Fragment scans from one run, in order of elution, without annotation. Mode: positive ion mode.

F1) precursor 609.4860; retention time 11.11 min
-----
107.054	1
282.265	2
295.252	1
296.317	3
325.203	17
326.205	3
352.384	2
564.571	1
592.597	1
593.604	1
606.473	1
606.593	1
607.474	3
609.485	100
-----

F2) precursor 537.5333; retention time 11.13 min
-----
281.282	15
282.265	100
283.268	23
299.292	18
300.296	6
537.537	4
-----

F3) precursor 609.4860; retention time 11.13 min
-----
84.992	1
133.072	1
281.278	1
282.264	2
296.321	3
299.292	2
325.201	12
326.205	2
327.215	1
592.606	2
593.610	1
606.536	1
607.470	3
609.485	100
-----

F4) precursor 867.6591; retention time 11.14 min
-----
99.047	1
104.075	2
441.324	1
617.380	1
796.529	4
797.538	1
798.528	1
811.470	1
864.725	1
865.544	1
865.626	3
865.672	3
867.659	100
-----

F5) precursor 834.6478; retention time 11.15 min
-----
831.119	1
831.601	1
831.653	1
834.648	100
-----

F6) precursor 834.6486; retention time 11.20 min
-----
158.940	1
226.933	1
831.111	1
831.623	1
832.628	1
834.648	100
-----

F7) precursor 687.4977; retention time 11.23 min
-----
279.106	100
280.108	13
684.596	2
685.436	36
685.541	2
687.499	86
-----

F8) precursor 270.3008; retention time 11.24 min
-----
69.030	2
83.050	2
102.099	3
114.098	2
184.183	3
185.187	2
186.198	36
187.205	6
215.160	2
226.235	19
227.234	2
254.227	2
268.250	2
270.301	100
-----

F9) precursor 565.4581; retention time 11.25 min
-----
95.053	3
105.036	2
123.088	2
158.938	2
227.163	2
252.254	2
264.254	15
265.257	2
282.264	6
307.193	3
309.205	6
563.372	2
563.439	8
565.460	100
-----

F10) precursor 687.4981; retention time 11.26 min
-----
84.993	2
133.075	2
147.088	5
149.105	3
279.106	78
280.110	21
283.227	3
317.162	3
357.189	3
565.473	3
684.599	3
685.436	68
685.538	4
687.497	100
-----

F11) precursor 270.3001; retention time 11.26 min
-----
83.048	2
97.068	3
102.093	3
125.105	2
184.186	3
185.186	2
186.200	36
226.231	13
230.117	2
270.300	100
-----

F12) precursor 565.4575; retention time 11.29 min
-----
158.938	2
173.112	3
201.142	2
226.932	3
252.252	4
264.253	47
265.256	10
282.264	8
309.211	6
310.296	5
311.292	2
548.539	3
563.443	11
565.457	100
-----

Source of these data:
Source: Sarcophyton glaucum
MS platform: maXis
Genotype: clade D
Method: C18 reverse phase, ESI positive, maXis
Latitude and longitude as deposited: 7.18 N, 134.36 E
Extract: dichloromethane-methanol (1:1)
Material: soft coral tissue, dried
Project: Sarcophyton coral samples from Palau
